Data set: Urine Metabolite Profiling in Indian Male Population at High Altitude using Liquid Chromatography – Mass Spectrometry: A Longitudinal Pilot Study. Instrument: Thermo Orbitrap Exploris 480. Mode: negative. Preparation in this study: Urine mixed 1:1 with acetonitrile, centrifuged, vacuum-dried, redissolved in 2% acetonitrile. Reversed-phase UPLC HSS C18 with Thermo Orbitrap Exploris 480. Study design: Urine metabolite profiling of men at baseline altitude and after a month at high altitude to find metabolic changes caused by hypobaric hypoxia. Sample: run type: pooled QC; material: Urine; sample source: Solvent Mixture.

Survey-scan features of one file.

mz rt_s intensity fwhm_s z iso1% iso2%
168.045 402 9.5e6 4 - - -
491.211 402 6.9e6 8 - - -
528.189 402 6.7e6 7 - - -
189.113 402 6.3e6 4 - - -
591.209 402 5.3e6 5 - - -
771.305 402 4.9e6 4 - - -
685.215 402 4.6e6 4 - - -
865.309 402 4.2e6 4 - - -
371.170 402 4.2e6 15 - - -
256.118 402 4.1e6 4 - - -
473.165 402 2.8e6 11 - - -
311.149 402 2.8e6 11 - - -
869.341 402 2.2e6 4 - - -
815.331 402 1.9e6 4 - - -
549.196 403 1.6e7 4 - - -
373.149 403 1.6e7 16 1 28 -
160.076 403 1.1e7 4 - - -
785.321 403 8.1e6 5 - - -
271.118 403 5.8e6 7 - - -
323.058 403 4.6e6 7 - - -
311.112 403 4.6e6 7 - - -
831.327 403 4.4e6 7 - - -
248.989 403 4.4e6 7 - - -
275.022 403 3.8e6 5 - - -
259.064 403 3.0e6 8 - - -
321.154 403 2.9e6 11 - - -
279.123 403 2.6e6 11 - - -
727.243 403 2.3e6 14 - - -
367.138 403 2.1e6 18 - - -
301.128 403 2.0e6 7 - - -
327.107 404 1.5e7 4 - - -
651.230 404 1.4e7 4 - - -
273.043 404 1.3e7 7 - - -
540.210 404 1.3e7 4 1 30 -
845.342 404 1.1e7 6 1 29 -
367.211 404 8.4e6 4 - - -
493.227 404 4.9e6 6 - - -
299.149 404 4.5e6 5 - - -
837.374 404 4.5e6 4 - - -
197.118 404 4.2e6 4 - - -
